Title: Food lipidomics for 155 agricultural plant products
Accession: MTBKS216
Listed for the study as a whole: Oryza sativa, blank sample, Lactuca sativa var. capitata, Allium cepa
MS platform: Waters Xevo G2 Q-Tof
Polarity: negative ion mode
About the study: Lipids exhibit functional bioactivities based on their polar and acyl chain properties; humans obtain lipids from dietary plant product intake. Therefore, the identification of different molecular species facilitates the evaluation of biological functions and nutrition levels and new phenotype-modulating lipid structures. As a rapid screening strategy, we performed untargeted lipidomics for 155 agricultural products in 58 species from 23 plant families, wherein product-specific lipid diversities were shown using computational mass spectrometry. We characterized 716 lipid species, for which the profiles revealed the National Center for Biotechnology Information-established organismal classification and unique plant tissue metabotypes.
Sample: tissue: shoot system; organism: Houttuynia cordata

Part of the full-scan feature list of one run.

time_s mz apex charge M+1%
296 849.5915 6.8e2 - -
296 672.4646 4.3e2 - -
296 670.4620 4.2e2 - -
296 836.6182 3.9e2 - -
296 734.4440 3.1e2 - -
296 485.2826 1.7e2 - -
298 727.5890 9.5e2 - -
298 844.6457 9.0e2 - -
298 797.6226 7.5e2 - -
298 844.5878 6.1e2 - -
298 800.5421 3.9e2 - -
298 875.6037 2.4e2 - -
299 826.5616 5.4e2 - -
301 953.5150 2.9e2 - -
303 133.0149 7.6e2 - -
303 673.4827 4.0e2 - -
303 115.0044 3.3e2 - -
305 527.4442 4.6e2 - -
305 197.8057 3.9e2 - -
307 395.3132 8.9e2 1 32
307 969.5310 7.6e2 - -
307 697.4869 6.2e2 1 55
307 529.4215 4.9e2 - -
308 850.5992 5.9e2 - -
308 322.7072 4.2e2 - -
309 855.6380 3.1e2 - -
310 854.6247 3.5e2 - -
310 195.8123 3.4e2 - -
311 197.8097 5.7e2 - -
311 199.8072 2.5e2 - -
312 699.5979 3.9e2 - -
314 320.7106 5.8e2 - -
314 136.8924 2.2e2 - -
316 1271.8504 8.9e2 - -
316 930.5151 4.4e2 - -
316 144.8795 2.6e2 - -
320 844.6002 5.4e2 - -
320 773.6371 5.3e2 - -
320 142.8821 3.7e2 - -
322 395.3159 9.4e2 - -
